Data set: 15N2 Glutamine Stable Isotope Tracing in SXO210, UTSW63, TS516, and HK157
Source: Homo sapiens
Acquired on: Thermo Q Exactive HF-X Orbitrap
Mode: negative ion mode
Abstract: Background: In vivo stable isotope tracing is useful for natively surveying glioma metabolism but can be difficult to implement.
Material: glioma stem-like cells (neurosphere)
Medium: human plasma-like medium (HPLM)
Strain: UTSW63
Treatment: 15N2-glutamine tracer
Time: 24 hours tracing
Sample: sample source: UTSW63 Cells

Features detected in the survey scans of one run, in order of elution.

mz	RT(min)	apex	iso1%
368.919	6.16	1.1e5	-
156.993	6.16	9.5e4	-
224.849	6.16	7.7e4	-
241.038	6.16	7.2e4	-
160.061	6.16	4.8e4	-
307.067	6.16	4.6e4	-
101.080	6.16	3.3e4	-
187.042	6.18	4.5e5	-
174.002	6.18	1.4e5	-
201.038	6.18	1.4e5	-
171.015	6.18	1.2e5	-
129.017	6.18	1.0e5	-
290.986	6.18	8.5e4	-
247.013	6.18	7.9e4	-
151.026	6.18	5.5e4	-
208.983	6.18	5.4e4	-
226.993	6.18	5.2e4	-
313.039	6.18	5.2e4	-
157.027	6.18	4.8e4	-
105.019	6.18	4.8e4	-
169.030	6.18	4.4e4	-
157.011	6.18	4.2e4	-
374.968	6.18	4.1e4	-
306.960	6.18	3.5e4	-
171.027	6.20	6.6e5	6
90.028	6.20	6.1e5	-
148.043	6.20	2.4e5	-
187.001	6.20	1.8e5	-
230.047	6.20	1.4e5	-
186.045	6.20	1.1e5	-
233.021	6.20	8.7e4	-
211.020	6.20	7.1e4	-
231.036	6.20	5.8e4	-
193.009	6.20	5.7e4	-
275.012	6.20	5.6e4	-
115.021	6.20	5.5e4	-
196.065	6.20	5.4e4	-
119.059	6.20	5.2e4	-
156.955	6.20	4.9e4	-
124.973	6.20	4.6e4	-
292.965	6.20	4.5e4	-
253.030	6.20	4.4e4	-
146.983	6.20	4.0e4	-
548.899	6.20	3.5e4	-
168.948	6.20	3.5e4	-
141.007	6.22	4.2e4	-
236.861	6.22	3.7e4	-
131.071	6.22	3.4e4	-
320.919	6.22	3.2e4	-
156.998	6.24	5.4e4	-
112.004	6.24	3.5e4	-
400.998	6.24	3.3e4	-
110.036	6.26	2.8e5	-
318.864	6.26	5.8e4	-
215.129	6.26	3.2e4	-
286.973	6.28	1.0e5	-
400.867	6.28	6.3e4	-
482.870	6.28	5.6e4	-
368.976	6.28	5.2e4	-
269.212	6.28	3.6e4	-
466.896	6.30	5.6e4	-
199.134	6.30	3.5e4	-
89.026	6.31	1.3e5	-
416.972	6.31	4.3e4	-
336.971	6.31	3.3e4	-
524.938	6.33	5.5e4	-
146.046	6.33	3.8e4	-
141.047	6.35	1.9e5	-
318.921	6.35	1.5e5	-
416.898	6.35	5.7e4	-
381.006	6.35	3.9e4	-
482.927	6.37	7.3e4	-
498.901	6.37	4.9e4	-
99.006	6.39	3.4e5	-
360.989	6.39	1.2e5	-
442.935	6.39	1.1e5	-
400.924	6.39	8.6e4	-
173.056	6.39	8.1e4	-
307.112	6.39	8.0e4	-
376.906	6.39	6.2e4	-
376.963	6.39	5.4e4	-
458.966	6.39	4.0e4	-
280.927	6.39	3.8e4	-
344.958	6.41	2.7e5	-
384.951	6.41	9.6e4	-
212.075	6.41	3.6e4	-
294.903	6.41	3.2e4	-
152.002	6.43	1.3e5	-
137.991	6.43	3.3e4	-
362.930	6.43	3.3e4	-
116.035	6.45	6.6e5	5
74.025	6.45	1.2e5	-
218.006	6.45	7.0e4	-
157.027	6.45	5.7e4	-
442.992	6.45	5.6e4	-
141.026	6.45	4.0e4	-
352.104	6.45	3.9e4	-
262.955	6.47	4.3e5	7
158.989	6.47	2.4e5	-
278.929	6.47	1.8e5	-
